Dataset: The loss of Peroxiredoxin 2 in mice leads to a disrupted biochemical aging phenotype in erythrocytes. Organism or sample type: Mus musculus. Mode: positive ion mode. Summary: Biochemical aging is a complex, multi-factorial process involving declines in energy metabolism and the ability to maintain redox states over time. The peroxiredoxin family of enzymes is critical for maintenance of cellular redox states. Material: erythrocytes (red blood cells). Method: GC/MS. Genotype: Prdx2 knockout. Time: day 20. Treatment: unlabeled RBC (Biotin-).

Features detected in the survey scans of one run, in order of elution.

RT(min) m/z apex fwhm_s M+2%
10.61 106.1 7.0e4 1 -
10.61 105.1 2.8e5 1 -
10.61 55.1 1.9e5 1 -
10.61 71.0 1.8e5 1 -
10.61 134.1 1.1e5 1 -
10.61 56.2 1.1e5 1 -
10.61 70.1 7.0e4 1 -
10.62 86.1 8.2e4 1 -
10.65 191.1 2.2e5 2 -
10.65 189.2 1.0e5 1 -
10.65 148.1 1.0e5 2 -
10.65 204.1 9.9e4 1 -
10.65 74.0 8.0e4 1 -
10.65 146.2 7.0e4 3 -
10.66 193.2 8.4e4 1 -
10.67 96.2 6.4e4 3 -
10.68 146.6 9.8e4 2 -
10.68 209.1 6.9e4 5 -
10.71 74.4 8.0e4 2 -
10.73 200.4 8.7e4 2 -
10.73 134.0 7.1e4 2 -
10.74 72.2 3.0e5 1 -
10.74 228.3 2.7e5 1 -
10.74 316.2 2.6e5 1 -
10.74 200.1 2.5e5 1 -
10.74 191.2 1.3e5 1 -
10.74 77.1 1.2e5 2 -
10.74 217.1 1.0e5 1 -
10.74 142.2 9.4e4 2 -
10.74 69.1 9.3e4 2 -
10.74 216.2 8.0e4 2 -
10.74 114.2 7.9e4 1 -
10.74 221.2 7.2e4 2 -
10.74 435.3 6.6e4 1 -
10.74 83.3 6.2e4 1 -
10.74 59.1 2.9e5 1 -
10.74 86.1 2.8e5 1 -
10.74 100.1 2.7e5 1 -
10.74 218.3 2.2e5 1 28
10.74 130.1 2.0e5 1 -
10.74 115.2 1.9e5 2 -
10.74 231.2 1.9e5 1 -
10.74 88.1 1.8e5 1 -
10.74 148.1 1.8e5 1 -
10.74 145.9 1.6e5 1 -
10.74 131.2 1.6e5 1 -
10.74 129.2 1.5e5 1 -
10.74 186.3 1.5e5 1 -
10.74 172.1 1.5e5 2 -
10.74 112.1 1.5e5 1 -
10.74 229.2 1.4e5 1 -
10.74 176.2 1.4e5 1 -
10.74 214.1 1.4e5 1 -
10.74 153.9 1.3e5 1 -
10.74 140.3 1.3e5 1 -
10.74 202.2 1.3e5 1 -
10.74 102.1 1.3e5 1 -
10.74 154.6 1.2e5 1 -
10.74 133.1 1.2e5 2 -
10.74 132.1 1.2e5 1 -
10.74 117.2 1.1e5 1 -
10.74 160.2 1.1e5 2 -
10.74 127.3 1.1e5 1 -
10.74 199.0 8.8e4 1 -
10.74 55.2 8.5e4 2 -
10.74 71.3 8.4e4 2 -
10.74 227.4 8.0e4 1 -
10.74 99.2 7.6e4 2 -
10.74 57.1 7.5e4 2 -
10.74 149.2 7.4e4 3 -
10.74 70.1 7.2e4 1 -
10.74 116.2 7.1e4 2 -
10.74 144.4 6.8e4 1 -
10.74 101.1 6.5e4 1 -
10.74 329.3 6.4e4 2 -
10.74 170.1 6.3e4 2 -
10.74 232.3 6.3e4 1 -
10.75 71.8 1.8e5 2 -
10.75 229.6 1.8e5 2 -
10.75 146.4 1.5e5 2 -
10.75 155.2 1.4e5 2 -
10.75 201.3 1.3e5 1 -
10.75 114.5 9.2e4 2 -
10.75 70.9 7.8e4 2 -
10.75 145.5 6.2e4 2 -
10.77 191.2 1.7e5 2 -
10.78 72.3 1.1e5 1 -
10.79 145.9 7.3e4 2 -
10.79 205.9 6.7e4 3 -
10.80 117.1 1.3e5 1 -
10.80 74.2 8.6e4 4 -
10.80 55.1 8.1e4 2 -
10.80 209.1 9.6e4 3 -
10.82 207.6 1.4e5 3 -
10.82 96.0 6.4e4 2 -
10.82 149.1 6.4e4 1 -
10.83 58.8 6.3e4 1 -
10.83 218.2 1.8e5 1 17
10.83 206.5 1.2e5 1 -
10.87 146.2 6.6e4 2 -
10.88 206.3 8.0e4 2 -
10.89 117.2 6.5e4 2 -
10.89 146.7 1.1e5 3 -
10.89 59.0 6.7e4 1 -
10.89 72.3 9.6e4 3 -
10.89 76.9 6.3e4 2 -
10.96 149.1 1.3e5 2 -
10.97 148.1 1.2e5 3 -
10.99 192.2 1.6e5 1 -
10.99 203.2 1.2e5 2 -
10.99 146.2 1.1e5 2 -
10.99 103.0 9.0e4 1 -
10.99 193.2 9.0e4 1 -
10.99 143.2 6.6e4 2 -
11.00 189.2 2.1e5 1 -
11.00 206.2 1.7e5 1 -
11.00 281.1 1.3e5 1 -
11.00 129.2 8.0e4 1 -
11.00 133.0 7.1e4 4 -
11.00 72.2 1.9e5 1 -
11.00 190.2 8.3e4 1 -
11.02 96.0 7.6e4 2 -
11.04 209.2 1.1e5 2 -
11.04 208.1 1.3e5 5 -
11.05 204.2 1.8e5 1 -
11.05 191.1 1.2e5 1 -
11.05 205.2 8.9e4 1 -
11.06 72.2 8.3e4 2 -
11.11 149.1 8.2e4 2 -
11.11 131.2 6.6e4 1 -
11.13 72.4 8.7e4 5 -
11.15 96.3 6.3e4 3 -
11.16 318.1 8.0e4 2 -
11.16 209.2 7.9e4 6 -
11.17 146.4 9.7e4 4 -
11.17 205.2 6.7e4 2 -
11.19 208.1 1.5e5 6 -
11.21 133.0 8.7e4 1 -
11.22 148.2 7.2e4 4 -
11.22 206.7 2.3e5 1 -
11.23 147.3 1.8e5 3 -
11.26 75.3 1.1e5 2 -
11.27 96.0 7.3e4 3 -
11.27 217.0 6.4e4 1 -
11.28 74.6 9.2e4 2 -
11.29 191.2 8.2e4 5 -
11.31 52.1 8.5e4 1 -
11.31 86.3 6.3e4 1 -
11.32 86.0 7.4e4 1 -
11.32 221.3 6.7e4 1 -
11.33 209.1 9.4e4 2 -
11.34 96.1 6.7e4 5 -
11.36 134.0 6.9e4 2 -
11.36 131.1 3.0e5 2 -
11.36 57.2 2.5e5 1 -
11.36 69.1 2.3e5 1 -
11.36 72.2 2.0e5 2 -
11.36 56.1 1.4e5 1 -
11.36 133.1 1.4e5 1 -
11.36 67.0 1.0e5 1 -
11.36 143.2 9.4e4 2 -
11.36 115.1 8.5e4 2 -
11.36 269.4 8.3e4 1 -
11.36 205.4 7.9e4 2 -
11.36 144.1 7.8e4 1 -
11.36 201.3 7.6e4 1 -
11.36 98.2 7.3e4 1 -
11.36 61.2 6.8e4 1 -
11.36 128.1 6.8e4 1 -
11.36 94.8 6.6e4 2 -
11.37 206.5 1.3e5 5 -
11.37 83.2 1.2e5 1 -
11.37 71.1 9.5e4 1 -
11.37 81.0 8.8e4 1 -
11.37 95.2 8.1e4 1 -
11.37 58.1 7.4e4 1 -
11.37 185.2 6.2e4 1 -
11.38 191.1 9.5e4 4 -
11.40 146.6 1.0e5 2 -
11.42 204.2 9.4e4 2 -
11.45 193.2 6.5e4 5 -
11.46 281.1 1.2e5 2 25
11.47 355.2 6.7e4 2 -
11.49 206.3 7.9e4 2 -
11.53 72.3 1.3e5 2 -
11.54 148.1 1.7e5 1 -
11.54 146.5 1.4e5 2 -
11.54 702.9 1.0e5 1 -
11.55 74.2 2.1e5 1 -
11.55 217.3 1.9e5 1 -
11.55 318.1 1.7e5 1 -
11.55 191.0 1.6e5 1 -
11.55 149.1 8.6e4 2 -
11.55 702.0 7.4e4 1 -
11.55 75.1 2.5e5 4 -
11.55 305.2 1.6e5 1 25
11.55 221.2 1.6e5 1 17
11.55 133.1 9.1e4 2 -
11.56 69.2 6.6e4 2 -
11.57 299.3 7.0e4 2 -
11.58 191.3 1.5e5 2 -
11.58 320.3 1.5e5 1 -
11.58 189.1 1.1e5 1 -
11.58 321.2 9.9e4 2 -
11.58 205.6 8.1e4 2 -
11.58 193.2 7.3e4 1 -
11.58 128.9 6.3e4 2 -
11.59 74.5 1.4e5 2 -
11.59 217.2 6.9e4 2 -
11.61 96.0 1.0e5 1 -
11.62 96.2 6.8e4 4 -
11.62 71.1 2.2e5 1 -
11.62 85.2 1.1e5 2 -
11.62 134.2 1.1e5 1 -
11.62 65.1 1.0e5 1 -
11.62 79.0 1.0e5 2 -
11.62 70.3 9.6e4 1 -
11.62 56.2 9.2e4 1 -
11.62 116.9 8.9e4 4 -
11.62 74.0 8.7e4 3 -
11.63 104.1 2.6e5 1 -
11.63 77.0 1.7e5 1 -
11.63 117.2 1.3e5 2 -
11.63 69.1 1.3e5 1 -
11.63 273.9 1.2e5 1 -
11.63 78.1 1.2e5 1 -
11.63 89.3 1.1e5 2 -
11.63 103.0 9.6e4 1 -
11.63 116.2 9.3e4 1 -
11.63 131.2 9.0e4 1 -
11.63 119.1 8.8e4 2 -
11.63 148.1 8.5e4 2 -
11.63 118.1 8.5e4 2 -
11.63 132.1 8.3e4 1 -
11.64 299.1 8.1e4 2 -
11.66 209.2 7.6e4 4 -
11.67 299.2 9.4e4 2 -
11.69 206.6 1.5e5 3 -
11.69 191.2 8.7e4 2 -
11.70 74.6 9.4e4 1 -
11.74 146.6 1.2e5 1 -
11.75 206.2 8.6e4 2 -
11.76 96.0 7.1e4 3 -
11.78 72.2 9.8e4 3 -
11.80 96.0 6.6e4 1 -
11.81 206.1 7.7e4 2 -
11.82 191.1 1.1e5 3 -
11.82 146.5 9.1e4 3 -
11.82 74.5 7.5e4 2 -
11.83 327.2 1.6e5 1 -
11.84 206.7 1.7e5 2 -
11.85 149.1 7.0e4 1 -
11.86 221.2 6.5e4 2 -
11.87 72.1 8.1e4 2 -
11.87 96.1 6.8e4 1 -
11.87 206.1 1.1e5 2 -
11.91 209.1 9.2e4 9 -
11.92 193.1 6.7e4 6 -
11.92 96.3 6.6e4 1 -
11.93 297.1 2.0e5 1 -
11.93 211.1 2.0e5 1 -
11.93 315.3 1.2e5 1 -
11.93 298.1 7.9e4 2 -
11.93 282.9 7.7e4 1 -
11.93 149.3 7.3e4 1 -
11.93 314.2 6.5e4 2 -
11.93 296.5 6.3e4 2 -
11.94 206.6 1.6e5 1 -
11.94 77.0 8.8e4 4 -
11.94 133.1 8.8e4 2 -
11.94 148.0 8.4e4 3 -
11.94 191.1 8.9e4 2 -
11.94 72.4 8.3e4 2 -
11.95 281.2 9.4e4 7 -
11.95 57.1 8.8e4 1 -
11.96 55.1 8.2e4 3 -
11.96 56.1 1.3e5 1 -
11.97 281.0 1.2e5 1 -
12.01 206.4 1.0e5 4 -
12.01 221.1 8.5e4 2 -
12.01 299.1 1.2e5 3 -
12.01 300.2 1.0e5 1 -
12.02 342.3 1.6e5 1 22
12.02 211.0 9.3e4 1 -
12.02 227.0 9.1e4 1 -
12.02 209.3 6.7e4 2 -
12.02 129.1 6.4e4 1 -
12.04 205.9 6.5e4 3 -
12.04 72.4 1.6e5 4 -
12.05 67.1 1.3e5 1 -
12.05 81.2 9.1e4 2 -
12.05 79.1 6.9e4 3 -
12.06 281.1 1.2e5 2 -
12.06 339.3 2.7e5 1 21
12.06 96.1 1.2e5 1 -
12.06 74.3 1.1e5 3 -
12.06 83.1 1.0e5 1 -
12.06 57.2 8.4e4 1 -
12.06 98.0 6.9e4 2 -
12.07 55.1 2.8e5 1 -
12.07 129.0 2.8e5 1 30
12.07 145.2 1.7e5 1 -
12.07 69.1 1.6e5 1 -
12.07 95.0 1.3e5 2 -
12.07 72.1 1.1e5 1 -
12.07 132.2 1.1e5 3 -
12.07 54.2 9.4e4 2 -
12.07 82.1 8.0e4 1 -
12.07 80.5 7.7e4 1 -
12.07 84.0 7.5e4 1 -
12.07 116.1 7.4e4 1 -
12.07 123.2 7.2e4 1 -
12.07 109.2 7.0e4 2 -
12.07 85.1 6.8e4 1 -
12.07 70.0 6.5e4 2 -
12.07 133.3 8.0e4 2 -
12.07 56.1 7.6e4 1 -
12.09 97.2 8.7e4 1 -
12.09 129.2 1.1e5 1 -
12.11 93.0 6.4e4 1 -
12.14 221.2 7.0e4 2 -
12.14 93.0 6.3e4 2 -
12.14 281.1 1.2e5 3 -
12.15 340.7 1.0e5 1 -
12.15 134.9 9.5e4 2 -
12.15 97.2 8.3e4 1 -
12.15 146.1 7.9e4 1 -
12.16 55.1 2.2e5 1 -
12.16 74.2 2.1e5 1 -
12.16 57.2 1.8e5 1 -
12.16 69.1 1.6e5 1 -
12.16 201.1 1.3e5 1 -
12.16 72.1 1.3e5 1 -
12.16 116.1 9.9e4 1 -
12.16 71.1 8.5e4 1 -
12.16 149.1 8.4e4 1 -
12.16 131.2 1.7e5 1 -
12.16 130.2 1.2e5 1 -
12.16 133.0 1.1e5 2 -
12.16 311.3 9.2e4 1 -
12.16 299.1 9.1e4 2 -
12.16 204.3 7.5e4 2 -
12.16 115.0 6.9e4 2 -
12.16 93.1 6.3e4 3 -
12.17 96.2 8.0e4 2 -
12.19 95.7 6.8e4 1 -
12.19 280.8 7.3e4 3 -
12.20 116.0 1.0e5 1 -
12.20 144.1 1.2e5 2 -
12.20 131.2 7.0e4 2 -
12.20 116.2 6.5e4 2 -
12.24 96.2 7.8e4 2 -
12.25 95.8 6.4e4 2 -
12.25 74.2 1.0e5 2 -
12.25 147.9 7.1e4 3 -
12.26 149.0 7.6e4 2 -
12.28 341.1 6.5e4 2 -
12.29 209.1 1.1e5 2 -
12.29 193.2 7.9e4 1 -
12.29 54.9 6.5e4 1 -
12.31 282.2 6.3e4 2 -
12.31 72.4 8.7e4 2 -
12.31 55.2 7.3e4 3 -
12.33 206.6 1.1e5 2 -
12.33 149.1 6.4e4 2 -
12.34 206.0 1.0e5 1 -
12.34 57.2 7.2e4 1 -
12.37 282.1 6.8e4 2 -
12.38 66.3 7.0e4 2 -
12.40 72.6 1.3e5 1 -
12.40 299.2 8.2e4 3 -
12.41 253.2 6.6e4 1 -
12.41 74.7 1.7e5 2 -
12.41 117.2 9.5e4 2 -
12.41 301.4 8.1e4 1 -
12.41 95.1 7.2e4 2 -
12.41 105.1 3.0e5 1 -
12.41 71.1 2.3e5 1 -
12.41 104.1 2.3e5 1 -
12.41 78.0 1.7e5 1 -
12.41 119.1 1.6e5 1 -
12.41 56.2 1.6e5 1 -
12.41 77.1 1.4e5 2 -
12.41 69.1 1.4e5 1 -
12.41 116.8 1.2e5 1 -
12.41 134.2 1.1e5 1 -
12.41 79.0 9.7e4 1 -
12.41 132.4 9.1e4 1 -
12.41 70.1 7.8e4 1 -
12.41 85.1 7.5e4 2 -
12.41 300.0 6.4e4 3 -
12.41 120.1 6.3e4 1 -
12.42 64.9 9.4e4 2 -
12.42 103.2 9.1e4 1 -
12.42 106.1 7.7e4 1 -
12.42 148.2 7.7e4 2 -
12.42 67.2 7.4e4 1 -
12.42 54.2 6.3e4 1 -
12.43 146.3 7.1e4 6 -
12.44 205.4 8.5e4 2 -
